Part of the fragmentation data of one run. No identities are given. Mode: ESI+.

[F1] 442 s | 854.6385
**strong, > 15 %** 655.5685; 795.6021; 796.5945
**weak, ≤ 15 %** 184.0702; 385.2831; 576.5190; 655.5301; 669.5822; 671.6167; 753.5603; 767.5678; 791.5311; 794.5018; 794.5365; 794.6168; 795.6369

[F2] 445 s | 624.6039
**strong, > 15 %** 624.6042
**weak, ≤ 15 %** 59.0622; 264.2681; 327.2789; 353.2698; 525.5483; 547.4603; 548.5332; 557.5290; 575.5542; 589.5120; 589.5600; 606.4943; 606.5615; 607.4088; 607.5381; 607.5754; 607.6081

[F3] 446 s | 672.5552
**strong, > 15 %** 590.4846; 637.5639; 655.5253; 672.5499
**weak, ≤ 15 %** 325.2731; 339.2889; 387.2767; 387.2924; 589.4830; 637.4761; 637.5217; 637.6157; 655.4688

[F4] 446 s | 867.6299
**strong, > 15 %** 301.1420; 589.4815

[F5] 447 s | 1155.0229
**strong, > 15 %** 588.5325; 589.4806; 1155.0193

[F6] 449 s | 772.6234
**strong, > 15 %** 631.5661; 772.6154
**weak, ≤ 15 %** 184.0720

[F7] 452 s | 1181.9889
**strong, > 15 %** 589.4801; 615.4952; 1181.9921

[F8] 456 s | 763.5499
**strong, > 15 %** 101.1072; 184.0727; 578.5250
**weak, ≤ 15 %** 185.0743; 577.5153; 622.5732; 663.4609

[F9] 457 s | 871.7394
**strong, > 15 %** 184.0730; 813.6846; 871.7391

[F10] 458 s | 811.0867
**strong, > 15 %** 184.0720; 627.5894; 628.5930; 751.5820; 752.5829; 787.6797
**weak, ≤ 15 %** 626.5877; 631.6215; 648.6252; 649.6213; 750.5715; 776.5952; 787.6412

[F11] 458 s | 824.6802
**strong, > 15 %** 184.0733; 683.6004; 813.6880
**weak, ≤ 15 %** 776.5950; 814.6890

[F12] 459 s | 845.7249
**strong, > 15 %** 184.0730; 787.6709; 845.7219

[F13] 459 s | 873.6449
**strong, > 15 %** 815.6926; 873.6571
**weak, ≤ 15 %** 184.0732; 814.5813; 814.6859

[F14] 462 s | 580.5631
**strong, > 15 %** 264.2676; 301.1419; 302.1452; 562.5597
**weak, ≤ 15 %** 282.2767; 292.3016; 303.1543; 544.5375; 544.5538; 545.5358; 563.5291

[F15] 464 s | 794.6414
**strong, > 15 %** 184.0722; 378.2787; 389.3062; 417.3360; 653.5837
**weak, ≤ 15 %** 132.1385; 293.2848; 406.3077; 540.3455

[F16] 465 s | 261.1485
**strong, > 15 %** 98.9762; 99.9758; 140.0030; 141.0075; 158.9934; 159.0290; 159.9990; 160.0294; 201.0954; 261.1496
**weak, ≤ 15 %** 99.9824; 201.0624

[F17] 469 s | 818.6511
**strong, > 15 %** 184.0720; 633.5809; 677.6058; 760.5850; 806.6555
**weak, ≤ 15 %** 185.0753; 186.0792; 250.1834; 339.2854; 385.2724; 407.3235; 638.6301; 656.6329; 758.4957; 783.6276; 813.6801

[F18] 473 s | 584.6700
**strong, > 15 %** 300.2908; 311.2607; 311.2951; 313.2730; 339.2987; 549.4881; 549.5280; 567.4967; 567.5353
**weak, ≤ 15 %** 69.0678; 137.1297; 285.2448; 414.2676; 437.3851; 522.5219; 535.5615; 551.5352

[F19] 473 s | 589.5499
**strong, > 15 %** 314.2766; 315.2791; 316.2832; 554.5138; 589.5467
**weak, ≤ 15 %** 313.2734; 552.5114; 553.5060; 572.5163

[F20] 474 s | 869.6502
**strong, > 15 %** 301.1398; 392.2560; 591.4947; 684.6042
**weak, ≤ 15 %** 184.0717; 782.6012; 793.6841; 853.3896

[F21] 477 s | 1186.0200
**strong, > 15 %** 591.4955; 617.5123; 1186.0221

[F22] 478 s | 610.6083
**strong, > 15 %** 311.2620; 339.2902; 575.5009; 575.5367; 593.5673; 610.6052
**weak, ≤ 15 %** 59.0634; 313.2687; 355.0640; 356.0700; 495.4297; 543.5056; 561.5115; 561.5612; 575.5746; 577.5096; 592.5628; 593.5065

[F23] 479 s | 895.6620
**strong, > 15 %** 301.1415; 617.5123; 895.6686

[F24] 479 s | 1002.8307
**strong, > 15 %** 339.2919; 391.2841; 577.5226; 612.5580
**weak, ≤ 15 %** 149.0247; 261.1413; 279.1564; 313.2749; 595.5278; 617.5165

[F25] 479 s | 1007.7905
**strong, > 15 %** 413.2667; 617.5118; 1007.7852

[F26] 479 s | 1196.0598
**strong, > 15 %** 575.5046; 601.5301; 617.5117; 643.5286; 1196.0620

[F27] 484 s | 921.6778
**strong, > 15 %** 643.5283; 921.6829
**weak, ≤ 15 %** 301.1415; 839.6884

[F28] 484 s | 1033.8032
**strong, > 15 %** 413.2655; 643.5291; 1033.7972

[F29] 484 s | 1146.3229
**strong, > 15 %** 835.1768; 835.6773; 836.1821; 1146.3313
**weak, ≤ 15 %** 281.0544; 341.0173; 355.0726; 371.1031; 429.0885; 445.1211; 503.1062; 519.1382; 833.0286; 834.6636; 836.6779; 889.2211; 1111.2822; 1111.3228

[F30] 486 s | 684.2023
**strong, > 15 %** 429.0886; 684.2067
**weak, ≤ 15 %** 147.0656; 207.0331; 221.0851; 267.0043; 281.0519; 295.1075; 341.0197; 355.0731; 400.9797; 475.0117

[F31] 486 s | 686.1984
**strong, > 15 %** 391.2872; 686.2042
**weak, ≤ 15 %** 149.0240; 167.0352; 205.0879; 221.0854; 223.0801; 279.1600; 341.0218; 342.0205; 343.0153; 355.0759; 356.0883; 357.0676; 429.0792; 429.0940; 430.0942; 431.0910

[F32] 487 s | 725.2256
**strong, > 15 %** 59.0632; 335.1279; 361.2706; 361.2903; 362.2768; 364.2656; 365.2672; 413.2722; 584.4918; 605.5424; 643.5060; 643.5302; 665.4440; 665.4793; 690.6245; 725.2344
**weak, ≤ 15 %** 364.2469; 643.6032

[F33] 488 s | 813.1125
**strong, > 15 %** 184.0722; 628.5385
**weak, ≤ 15 %** 207.9955; 627.5383; 632.6401; 633.6378; 651.6422; 651.6695; 795.6653

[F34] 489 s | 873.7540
**strong, > 15 %** 815.6992
**weak, ≤ 15 %** 184.0724

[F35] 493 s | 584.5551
**strong, > 15 %** 313.2733; 339.2896; 549.5240; 567.5364; 584.5562
**weak, ≤ 15 %** 299.2589; 311.2579; 325.2733

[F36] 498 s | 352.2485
**strong, > 15 %** 74.0976; 352.2504

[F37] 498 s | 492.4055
**strong, > 15 %** 102.1271; 492.4043
**weak, ≤ 15 %** 363.1703; 419.2370; 475.2971

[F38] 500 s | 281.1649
**strong, > 15 %** 149.0222; 150.0258; 151.0276; 207.0910; 281.1618
**weak, ≤ 15 %** 121.0281; 205.0863; 206.0880

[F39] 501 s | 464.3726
**strong, > 15 %** 74.0977; 464.3695
**weak, ≤ 15 %** 88.1139; 171.1374; 320.1447; 434.3253; 434.8240; 446.2617; 447.1038; 447.4119

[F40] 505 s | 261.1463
**strong, > 15 %** 98.9750; 99.9805; 140.0020; 141.0003; 159.0333; 160.0372; 201.0596
**weak, ≤ 15 %** 99.9863; 109.1013; 140.9614; 158.9932; 159.0037; 201.1046; 226.1512

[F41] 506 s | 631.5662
**strong, > 15 %** 264.2681; 265.2718; 613.6105
**weak, ≤ 15 %** 252.2690; 253.2732; 282.2802; 283.2809; 601.6121

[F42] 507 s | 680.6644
**strong, > 15 %** 663.4533; 680.6658
**weak, ≤ 15 %** 59.0632; 381.3025; 409.3325; 495.2682; 551.3301; 565.5175; 604.6013; 607.3881

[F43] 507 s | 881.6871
**strong, > 15 %** 301.1427; 603.5310
**weak, ≤ 15 %** 184.0724

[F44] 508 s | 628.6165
**strong, > 15 %** 593.5483; 628.6131
**weak, ≤ 15 %** 313.2730; 327.2894; 341.3084; 350.3412; 355.3159; 383.3239; 411.3463; 439.3735; 467.4098; 610.6132; 611.5217; 611.5490; 611.5760

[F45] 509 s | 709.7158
**strong, > 15 %** 88.1138; 551.5075; 709.7127
**weak, ≤ 15 %** 59.0623; 264.2682; 524.4825; 604.5911; 604.6155; 622.6079; 622.6275; 627.5602; 630.5940; 646.5186; 649.4933; 664.4723; 674.6434; 692.4654; 692.5075

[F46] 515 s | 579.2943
**strong, > 15 %** 301.1414; 579.2921

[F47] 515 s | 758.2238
**strong, > 15 %** 281.0502; 758.2252
**weak, ≤ 15 %** 147.0645; 207.0312; 221.0843; 267.0035; 326.9685; 341.0176; 355.0710; 415.0366; 429.0903; 503.1094

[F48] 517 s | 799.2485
**strong, > 15 %** 391.2857; 392.2862; 799.2493
**weak, ≤ 15 %** 59.0627; 149.0235; 150.0327; 167.0364; 184.0735; 261.1465; 279.1596; 614.5333; 658.5978; 739.4238; 739.4531; 739.5758; 741.5400; 781.6958; 790.5083

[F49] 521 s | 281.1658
**strong, > 15 %** 149.0229; 150.0264; 151.0284; 281.1644
**weak, ≤ 15 %** 121.0281; 122.0319; 205.0850; 206.0884; 207.0915

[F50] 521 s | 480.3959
**strong, > 15 %** 88.1128; 89.1165; 167.9938; 480.3979
**weak, ≤ 15 %** 281.0479; 339.2835; 372.9636; 392.2838; 462.2422; 463.3956

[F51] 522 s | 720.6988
**strong, > 15 %** 419.3450; 579.5351; 605.5545; 685.6133; 703.6205
**weak, ≤ 15 %** 184.0739; 341.3023; 342.3195; 345.3118; 391.2884; 417.3326; 418.3359; 525.4825; 685.6670; 688.6446; 703.4905; 703.5635; 703.6443

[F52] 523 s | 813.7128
**strong, > 15 %** 184.0727; 530.4327; 558.4609; 628.5374; 795.6876; 796.6898
**weak, ≤ 15 %** 207.9990; 341.3011; 512.4215; 524.4770; 540.4499; 606.5577; 627.5443; 629.5416; 633.6250

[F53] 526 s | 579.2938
**strong, > 15 %** 301.1410; 579.2916

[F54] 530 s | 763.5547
**strong, > 15 %** 578.5234; 763.5510
**weak, ≤ 15 %** 59.0630; 184.0728; 447.3243; 577.5186

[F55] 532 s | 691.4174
**strong, > 15 %** 301.1403; 413.2659; 691.4213

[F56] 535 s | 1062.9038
**strong, > 15 %** 672.6232
**weak, ≤ 15 %** 413.2632; 1062.8951

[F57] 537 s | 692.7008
**strong, > 15 %** 301.1420; 413.2681; 414.2696; 577.5194; 692.7002
**weak, ≤ 15 %** 59.0625; 302.1452; 675.4915

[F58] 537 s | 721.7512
**strong, > 15 %** 88.1118; 397.2745; 686.6165; 721.7560
**weak, ≤ 15 %** 59.0626; 339.2890; 340.2955; 421.3713; 422.3752; 424.3820; 451.2242; 580.5360; 606.5547; 634.6516; 704.6249

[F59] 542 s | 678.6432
**strong, > 15 %** 419.3545; 421.3646; 580.5368; 643.6034; 660.6718; 661.4531; 661.6194; 678.6510
**weak, ≤ 15 %** 313.2693; 339.2844; 345.3170; 563.5024; 563.5335

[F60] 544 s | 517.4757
**strong, > 15 %** 517.4740
**weak, ≤ 15 %** 59.0608; 123.1157; 165.0941; 239.0882; 301.1381; 323.2300; 434.2564; 444.3849; 457.0893; 457.2864; 457.3093; 480.9295; 480.9471; 481.4257; 499.4321; 499.5034; 500.3031

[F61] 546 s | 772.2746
**strong, > 15 %** 221.0849; 295.1000; 772.2803
**weak, ≤ 15 %** 147.0628; 184.0731; 207.0310; 281.0470; 369.1201; 369.1352; 657.5837; 671.4304; 707.4743; 729.4573; 729.4894; 737.5113; 754.6829; 754.7222; 755.6810

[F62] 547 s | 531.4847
**strong, > 15 %** 531.4890
**weak, ≤ 15 %** 104.9989; 123.1164; 413.2697; 458.3991; 494.9462; 495.4413; 513.4485; 513.5237; 529.7871

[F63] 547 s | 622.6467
**strong, > 15 %** 604.6390; 622.6437
**weak, ≤ 15 %** 268.2996; 286.3107; 311.2943; 338.3442; 354.3733; 605.6194

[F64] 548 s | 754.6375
**strong, > 15 %** 381.3191; 481.3725; 719.6027
**weak, ≤ 15 %** 88.1120; 407.3302; 455.3529; 571.4667; 577.5130; 613.5437; 695.4683; 737.6387

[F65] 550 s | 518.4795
**strong, > 15 %** 518.4792
**weak, ≤ 15 %** 123.1150; 159.0650; 227.1206; 240.1007; 240.1301; 240.1454; 381.3006; 441.3087; 441.3235; 458.2716; 481.9304; 481.9423; 483.3457; 483.3895; 501.3186; 501.3481; 501.3711

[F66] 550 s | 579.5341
**strong, > 15 %** 301.1409
**weak, ≤ 15 %** 579.5330

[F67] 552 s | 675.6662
**strong, > 15 %** 360.3513; 640.6274; 642.6685
**weak, ≤ 15 %** 641.6876; 642.0896; 642.2877; 642.4820; 658.6391; 675.6653

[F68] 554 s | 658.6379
**strong, > 15 %** 360.3527; 640.6287

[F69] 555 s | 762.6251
**strong, > 15 %** 577.5179; 680.6225; 762.6230
**weak, ≤ 15 %** 702.6028

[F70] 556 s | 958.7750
**strong, > 15 %** 301.1413; 680.6230; 958.7853

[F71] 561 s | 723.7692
**strong, > 15 %** 88.1124; 551.3276; 608.5743; 625.5201; 663.4572; 688.6335; 705.6961; 706.4919; 706.6973; 723.7635
**weak, ≤ 15 %** 361.2706; 426.4032; 495.2660; 603.5246; 607.3900; 636.6633; 664.4496; 687.6805

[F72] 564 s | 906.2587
**strong, > 15 %** 429.0876; 906.2606
**weak, ≤ 15 %** 207.0316; 221.0835; 266.9973; 281.0508; 295.1024; 341.0180; 355.0706; 415.0359; 503.1066; 871.7671; 889.2328

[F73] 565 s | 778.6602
**strong, > 15 %** 221.0480; 473.3300; 743.6207
**weak, ≤ 15 %** 461.2964; 725.6176; 761.6339

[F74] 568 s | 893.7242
**strong, > 15 %** 858.7625; 893.7335
**weak, ≤ 15 %** 575.5020; 576.5074; 577.5237; 578.5225; 593.5145; 594.5164; 601.5137; 602.5222; 603.5354; 604.5227; 619.5307; 620.5349; 828.6685; 840.7438; 876.7239; 876.7728

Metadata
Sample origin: Mus musculus
Study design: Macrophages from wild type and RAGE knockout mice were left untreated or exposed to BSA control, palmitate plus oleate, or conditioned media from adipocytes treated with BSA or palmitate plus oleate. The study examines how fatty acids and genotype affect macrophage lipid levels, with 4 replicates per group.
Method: QTOF positive mode
Material: macrophages
Genotype: wild type
Treatment: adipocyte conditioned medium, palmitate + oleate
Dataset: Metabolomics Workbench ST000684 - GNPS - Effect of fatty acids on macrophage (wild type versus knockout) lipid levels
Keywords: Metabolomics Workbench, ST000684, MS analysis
